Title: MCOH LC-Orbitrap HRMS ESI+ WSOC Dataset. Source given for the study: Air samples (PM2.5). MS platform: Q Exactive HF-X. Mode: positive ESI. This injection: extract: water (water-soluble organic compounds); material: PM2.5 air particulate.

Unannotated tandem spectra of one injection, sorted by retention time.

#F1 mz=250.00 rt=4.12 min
strong (>30%): 59.0606 69.9924 91.0593 113.0345 119.0189 137.0294 160.0453 180.0447 181.0286 244.0926

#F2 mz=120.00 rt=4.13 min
strong (>30%): 58.0653 60.0446
medium (5-30%): 55.0545 58.0289 59.0731 90.9210 91.9289 100.0790 106.9484 118.0861

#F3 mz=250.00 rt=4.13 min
strong (>30%): 59.0606 69.9924 91.0594 113.0345 119.0189 137.0294 160.0453 178.0560 180.0448 181.0286

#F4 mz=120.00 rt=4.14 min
strong (>30%): 58.0653 60.0446 106.9484
medium (5-30%): 58.0289 59.0732 88.9427 90.9211 91.9289 100.0790 118.0862

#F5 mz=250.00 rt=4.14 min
strong (>30%): 59.0606 119.0189 137.0294 142.0349 160.0453 178.0560 180.0449
medium (5-30%): 113.0345 136.0454 181.0287

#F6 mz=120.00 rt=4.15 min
strong (>30%): 60.0446 106.9484
medium (5-30%): 58.0653 59.0732 88.9427 90.9211 91.9289 100.0790 101.0106 118.0862

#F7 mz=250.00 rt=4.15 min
strong (>30%): 56.9650 59.0606 98.9786 119.0189 137.0294 142.0349 160.0453 178.0559
medium (5-30%): 116.9857 180.0445

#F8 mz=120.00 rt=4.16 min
strong (>30%): 60.0446
medium (5-30%): 58.0653 59.0732 90.9211 91.9289 98.9786 100.0790 101.0106 106.9484 118.0862

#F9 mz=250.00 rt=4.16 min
strong (>30%): 56.9650 98.9786 116.9857 119.0189 137.0294 142.0349 160.0453 178.0559
medium (5-30%): 101.0106 118.0348

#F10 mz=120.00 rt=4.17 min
strong (>30%): 60.0446
medium (5-30%): 56.9650 58.0653 59.0732 90.9211 91.9289 98.9786 100.0790 101.0106 106.9484

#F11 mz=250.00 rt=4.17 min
strong (>30%): 56.9650 98.9786 116.9857 119.0189 137.0294 142.0349 160.0453 178.0559
medium (5-30%): 101.0106 118.0348

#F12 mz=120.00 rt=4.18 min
strong (>30%): 60.0446
medium (5-30%): 56.9650 58.0654 90.9211 91.9290 96.0487 98.9787 100.0790 101.0107 106.9484
